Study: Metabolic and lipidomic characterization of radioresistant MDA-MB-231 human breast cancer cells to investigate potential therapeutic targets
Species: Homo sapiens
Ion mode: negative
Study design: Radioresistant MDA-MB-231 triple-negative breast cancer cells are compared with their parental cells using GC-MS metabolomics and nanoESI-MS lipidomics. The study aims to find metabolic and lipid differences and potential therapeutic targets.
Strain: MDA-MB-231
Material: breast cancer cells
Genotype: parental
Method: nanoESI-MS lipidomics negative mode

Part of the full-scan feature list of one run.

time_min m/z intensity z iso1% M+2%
0.40 549.8 2.4e3 - - -
0.40 551.6 2.3e3 - - -
0.40 616.7 2.2e3 - - -
0.40 617.8 2.1e3 - - -
0.40 636.3 2.1e3 - - -
0.40 888.6 3.5e3 - - -
0.40 551.1 3.3e3 - - -
0.40 762.3 2.9e3 - - -
0.40 837.6 2.5e3 - - -
0.40 649.0 2.4e3 1 63 -
0.40 1040.7 2.3e3 - - -
0.40 863.6 5.5e3 - - -
0.40 596.2 5.0e3 - - -
0.40 552.2 3.4e3 - - -
0.40 834.8 2.8e3 - - -
0.40 533.8 2.3e3 - - -
0.40 614.2 4.0e3 - - -
0.40 810.5 3.1e3 - - -
0.40 862.7 2.6e3 - - -
0.40 1064.0 2.2e3 - - -
0.41 835.9 2.9e3 - - -
0.41 1042.5 2.5e3 - - -
0.41 556.2 2.4e3 - - -
0.41 623.6 2.3e3 - - -
0.41 608.2 6.1e3 - - -
0.41 593.5 3.1e3 - - -
0.41 1062.4 2.2e3 - - -
0.41 609.5 5.0e3 - - -
0.41 568.4 4.7e3 1 47 -
0.41 560.3 4.7e3 - - -
0.41 748.7 4.4e3 - - -
0.41 589.1 4.1e3 - - -
0.41 888.6 3.8e3 - - -
0.41 810.1 3.6e3 - - -
0.41 833.4 2.6e3 - - -
0.41 883.6 2.6e3 - - -
0.41 872.2 2.1e3 - - -
0.41 630.9 3.2e3 - - -
0.41 787.9 6.2e3 - - -
0.41 785.2 4.9e3 - - -
0.41 864.6 3.7e3 - - -
0.41 577.6 3.1e3 - - -
0.41 633.1 2.8e3 - - -
0.41 746.5 2.6e3 - - -
0.41 1036.6 2.4e3 - - -
0.41 619.0 2.1e3 - - -
0.42 718.6 4.0e3 - - -
0.42 789.9 3.5e3 - - -
0.42 533.0 3.0e3 - - -
0.42 511.1 6.1e3 - - -
0.42 508.6 4.6e3 - - -
0.42 606.7 4.4e3 - - -
0.42 832.4 2.5e3 - - -
0.42 633.2 2.2e3 - - -
0.42 887.3 4.1e3 - - -
0.42 534.3 3.6e3 - - -
0.42 567.4 3.3e3 - - -
0.42 747.6 6.2e3 - - -
0.42 861.7 3.1e3 - - -
0.42 719.6 2.8e3 - - -
0.43 807.1 4.3e3 - - -
0.43 818.4 3.7e3 - - -
0.43 626.1 3.0e3 - - -
0.43 791.4 2.3e3 - - -
0.43 631.4 2.2e3 - - -
0.43 749.6 2.2e3 - - -
0.43 599.1 2.2e3 - - -
0.43 1065.3 2.5e3 - - -
0.43 642.0 2.3e3 - - -
0.43 1089.4 2.2e3 - - -
0.43 556.7 4.1e3 - - -
0.43 758.2 4.1e3 - - -
0.43 540.2 3.8e3 - - -
0.43 580.3 3.8e3 - - -
0.43 557.5 2.5e3 - - -
0.43 721.7 2.1e3 - - -
0.43 568.1 6.2e3 1 44 29
0.43 558.3 5.2e3 - - -
0.43 886.6 5.1e3 - - -
0.43 722.7 3.0e3 1 40 -
0.43 618.1 2.5e3 - - -
0.43 819.4 2.5e3 - - -
0.43 1038.8 2.4e3 - - -
0.43 789.3 5.3e3 - - -
0.43 807.4 4.7e3 - - -
0.43 836.5 4.7e3 - - -
0.43 835.8 4.0e3 - - -
0.43 566.8 3.9e3 - - -
0.43 759.2 3.7e3 - - -
0.43 619.0 2.3e3 - - -
0.43 792.5 2.2e3 - - -
0.43 722.5 2.1e3 1 55 -
0.44 582.4 5.1e3 - - -
0.44 889.6 3.5e3 1 43 -
0.44 748.3 3.2e3 - - -
0.44 589.5 2.7e3 - - -
0.44 748.6 5.2e3 - - -
0.44 507.0 2.5e3 - - -
0.44 834.2 2.3e3 - - -
0.44 640.4 2.2e3 - - -
0.44 552.0 3.9e3 - - -
0.44 567.6 3.1e3 - - -
0.44 599.9 2.8e3 - - -
0.44 589.7 2.7e3 - - -
0.44 750.6 2.5e3 - - -
0.44 610.5 4.7e3 - - -
0.44 509.9 3.1e3 - - -
0.44 838.6 2.2e3 - - -
0.44 511.1 5.5e3 - - -
0.44 538.4 5.5e3 - - -
0.44 809.9 3.2e3 - - -
0.44 606.3 3.1e3 - - -
0.45 609.6 4.3e3 - - -
0.45 836.7 3.8e3 - - -
0.45 775.5 3.1e3 - - -
0.45 606.0 2.6e3 - - -
0.45 1068.7 2.6e3 1 67 -
0.45 758.2 3.9e3 - - -
0.45 509.7 3.7e3 - - -
0.45 540.1 3.7e3 - - -
0.45 617.1 3.7e3 - - -
0.45 864.6 3.2e3 - - -
0.45 774.5 2.9e3 - - -
0.45 883.6 2.8e3 - - -
0.45 639.9 2.6e3 - - -
0.45 844.5 2.4e3 1 71 -
0.45 583.3 5.4e3 - - -
0.45 761.9 3.5e3 - - -
0.45 552.2 3.1e3 - - -
0.46 805.5 3.7e3 - - -
0.46 550.9 3.4e3 - - -
0.46 766.5 2.4e3 - - -
0.46 615.4 3.3e3 - - -
0.46 608.6 5.9e3 - - -
0.46 607.0 5.7e3 - - -
0.46 510.4 3.6e3 - - -
0.46 889.5 2.6e3 - - -
0.46 630.1 2.5e3 - - -
0.46 599.8 2.4e3 - - -
0.46 592.2 4.7e3 - - -
0.46 833.6 3.5e3 - - -
0.46 597.2 3.3e3 1 53 -
0.46 806.7 2.6e3 - - -
0.46 1037.6 2.4e3 - - -
0.46 548.8 2.1e3 - - -
0.46 785.2 6.0e3 - - -
0.46 835.6 5.3e3 - - -
0.46 550.2 3.4e3 - - -
0.46 576.7 2.8e3 - - -
0.46 806.3 2.8e3 - - -
0.46 631.1 2.6e3 - - -
0.46 812.2 2.5e3 - - -
0.47 568.3 4.6e3 - - -
0.47 1014.5 2.6e3 - - -
0.47 837.6 2.3e3 1 77 -
0.47 607.1 4.2e3 - - -
0.47 861.7 4.0e3 - - -
0.47 745.6 2.5e3 - - -
0.47 814.6 2.3e3 - - -
0.47 622.2 2.3e3 - - -
0.47 722.7 2.2e3 - - -
0.47 749.6 2.4e3 - - -
0.47 620.1 2.2e3 - - -
0.47 759.8 6.1e3 - - -
0.47 559.8 3.3e3 - - -
0.47 609.3 4.7e3 - - -
0.47 576.1 4.0e3 1 61 -
0.47 589.1 4.0e3 - - -
0.47 818.7 3.0e3 - - -
0.47 784.4 2.9e3 - - -
0.47 746.6 2.6e3 - - -
0.47 819.5 2.6e3 - - -
0.47 1060.6 2.5e3 - - -
0.47 836.1 2.4e3 - - -
0.48 611.1 6.2e3 1 61 -
0.48 578.0 4.9e3 - - -
0.48 568.4 4.5e3 1 49 -
0.48 807.0 3.3e3 - - -
0.48 864.6 3.0e3 1 59 -
0.48 549.1 2.7e3 - - -
0.48 732.4 2.1e3 - - -
0.48 747.6 5.9e3 - - -
0.48 582.3 5.3e3 - - -
0.48 538.1 5.0e3 - - -
0.48 1067.2 3.5e3 - - -
0.48 591.2 2.9e3 - - -
0.48 833.4 2.8e3 - - -
0.48 641.1 2.3e3 - - -
0.48 577.5 2.3e3 - - -
0.48 872.6 2.2e3 - - -
0.48 777.5 2.1e3 - - -
0.48 1032.3 2.1e3 - - -
0.48 718.6 4.1e3 - - -
0.48 614.0 3.3e3 - - -
0.48 580.7 2.7e3 - - -
0.48 783.2 2.6e3 - - -
0.49 776.6 3.4e3 1 63 -
0.49 1040.2 2.4e3 - - -
0.49 790.4 4.5e3 - - -
0.49 784.9 3.5e3 - - -
